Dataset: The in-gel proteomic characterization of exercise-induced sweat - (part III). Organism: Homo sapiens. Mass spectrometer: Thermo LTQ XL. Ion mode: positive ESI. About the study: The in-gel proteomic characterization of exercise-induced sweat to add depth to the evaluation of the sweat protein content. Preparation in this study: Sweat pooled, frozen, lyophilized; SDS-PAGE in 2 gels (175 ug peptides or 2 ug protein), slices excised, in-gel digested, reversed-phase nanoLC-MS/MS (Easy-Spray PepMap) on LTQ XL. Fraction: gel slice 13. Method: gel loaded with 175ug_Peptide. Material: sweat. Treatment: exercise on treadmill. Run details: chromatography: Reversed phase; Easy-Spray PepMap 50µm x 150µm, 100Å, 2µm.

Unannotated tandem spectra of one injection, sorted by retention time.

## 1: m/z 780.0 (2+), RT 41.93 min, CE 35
1046.7	263
1045.5	412
932.5	629
762.2	999
761.2	671
758.5	405
743.2	290
627.4	271
601.5	294
514.4	378

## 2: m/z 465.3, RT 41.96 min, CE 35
448.1	95
447.2	999
446.5	113
437.4	436
421.0	196
419.3	103
380.2	149
370.9	100
362.1	124
352.4	115

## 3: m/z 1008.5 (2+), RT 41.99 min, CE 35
1201.9	867
1084.6	468
1045.5	737
991.4	315
971.6	724
951.7	614
951.0	952
932.5	845
845.5	351
836.7	999

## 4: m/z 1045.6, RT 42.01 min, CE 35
1028.8	283
1027.6	999
1026.9	215
1015.8	235
1010.7	97
1009.0	79
1001.6	132
991.8	78
758.5	168
740.9	100

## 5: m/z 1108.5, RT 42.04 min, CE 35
1091.5	999
1090.5	418
1089.7	458
944.4	218
937.6	203
882.3	226
829.6	188
763.5	243
644.4	520
465.2	222

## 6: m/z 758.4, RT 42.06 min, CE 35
741.4	626
740.4	999
739.7	416
739.0	144
722.0	443
714.3	268
698.7	290
664.9	197
663.9	119
643.9	161

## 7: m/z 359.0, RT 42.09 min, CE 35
358.8	84
342.2	138
341.0	999
340.3	217
338.9	82
331.1	78
318.0	87
315.1	90
245.5	85
212.0	148

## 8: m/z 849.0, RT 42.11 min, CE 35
831.1	511
830.4	193
829.4	106
813.0	117
735.0	97
733.7	72
726.8	102
712.9	76
508.0	999
336.1	165

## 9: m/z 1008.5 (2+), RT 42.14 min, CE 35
1202.9	264
1201.9	544
1045.6	516
991.3	324
971.6	482
951.8	622
951.1	616
932.5	553
836.8	999
758.4	368

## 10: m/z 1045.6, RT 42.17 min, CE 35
1028.8	435
1027.7	999
1027.0	379
1025.1	158
1015.7	489
1009.5	267
1001.7	340
1001.1	212
997.7	163
741.3	156

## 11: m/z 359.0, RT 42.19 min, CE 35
359.0	58
342.1	118
341.0	999
340.2	170
338.9	93
331.2	60
317.9	64
315.0	94
269.1	76
212.2	108

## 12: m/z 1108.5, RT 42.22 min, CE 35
1091.7	999
1090.7	892
1089.7	421
994.1	221
937.5	211
932.5	205
882.5	306
829.4	206
644.3	548
465.2	225

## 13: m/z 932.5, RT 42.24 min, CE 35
915.6	675
914.6	999
913.8	537
902.6	389
896.2	328
888.5	453
884.7	146
872.7	162
818.0	197
741.6	190

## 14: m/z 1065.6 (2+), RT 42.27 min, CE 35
1314.8	284
1201.9	457
1197.6	283
1047.8	443
1046.7	618
1045.7	580
951.4	998
932.5	586
845.5	286
836.8	999

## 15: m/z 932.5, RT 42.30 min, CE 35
915.6	356
914.7	999
913.9	665
902.5	449
888.7	250
885.6	157
884.7	197
867.5	149
818.0	159
741.4	200

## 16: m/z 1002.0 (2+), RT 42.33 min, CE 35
1187.6	753
1045.7	950
984.4	642
983.5	690
944.8	999
944.0	589
932.6	970
845.5	501
829.8	829
700.4	781

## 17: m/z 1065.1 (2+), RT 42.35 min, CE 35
1201.8	613
1197.8	456
1047.6	429
1046.8	854
1045.8	480
951.3	999
942.5	279
932.5	966
837.2	461
836.5	669

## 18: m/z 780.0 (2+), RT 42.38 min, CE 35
1045.6	383
932.6	663
762.3	999
761.4	993
758.6	417
666.1	615
664.5	274
627.5	274
601.4	293
514.5	279

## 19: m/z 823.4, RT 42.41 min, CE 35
806.6	151
805.5	999
804.7	431
803.9	143
802.8	162
795.4	519
787.0	325
776.8	164
709.1	176
686.9	119

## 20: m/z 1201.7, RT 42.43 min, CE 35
1184.7	719
1183.7	999
1183.0	404
1175.6	310
1171.8	211
1141.8	757
1139.7	228
1045.6	355
951.1	289
826.5	236

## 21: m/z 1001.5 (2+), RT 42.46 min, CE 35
1187.7	643
1045.6	464
984.4	483
983.4	350
944.3	999
932.6	797
845.5	401
829.7	926
758.5	339
700.5	649

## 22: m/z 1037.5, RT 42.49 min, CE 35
1020.5	999
1019.6	978
1018.7	614
1002.8	329
1001.0	267
891.5	299
810.4	458
728.3	260
699.3	332
571.5	322

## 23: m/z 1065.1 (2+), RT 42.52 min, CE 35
1201.7	641
1047.8	653
1046.6	715
1045.7	999
1028.4	422
951.1	954
942.5	323
933.7	306
932.6	577
836.8	786

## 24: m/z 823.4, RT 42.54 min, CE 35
805.3	999
804.2	177
802.9	120
795.6	287
787.5	145
778.8	110
776.9	115
763.7	105
710.4	102
708.8	145

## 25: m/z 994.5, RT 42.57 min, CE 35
977.6	999
976.6	991
975.8	638
966.5	414
959.4	233
958.4	394
950.7	200
928.4	236
919.2	267
871.5	191

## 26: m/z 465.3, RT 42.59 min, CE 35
448.0	148
447.1	999
446.4	97
445.0	79
437.3	412
428.9	76
421.2	163
380.2	113
370.9	92
352.2	102

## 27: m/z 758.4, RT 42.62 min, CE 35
741.6	594
740.5	999
739.8	927
739.2	248
721.8	334
714.3	361
711.8	230
698.5	458
644.0	453
621.8	216

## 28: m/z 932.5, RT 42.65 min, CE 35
915.8	488
914.8	663
914.1	999
913.1	194
911.9	171
902.5	283
895.9	331
888.0	262
885.6	147
795.8	144

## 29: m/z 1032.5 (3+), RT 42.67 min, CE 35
1291.3	554
1290.6	741
1282.0	189
1247.4	999
1204.5	200
1203.8	410
1014.6	458
1013.8	941
1001.2	189
982.3	595

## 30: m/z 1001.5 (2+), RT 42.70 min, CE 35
1300.8	276
1187.8	482
1045.5	523
983.7	524
982.7	367
944.3	939
932.5	688
886.8	286
829.8	999
700.5	399
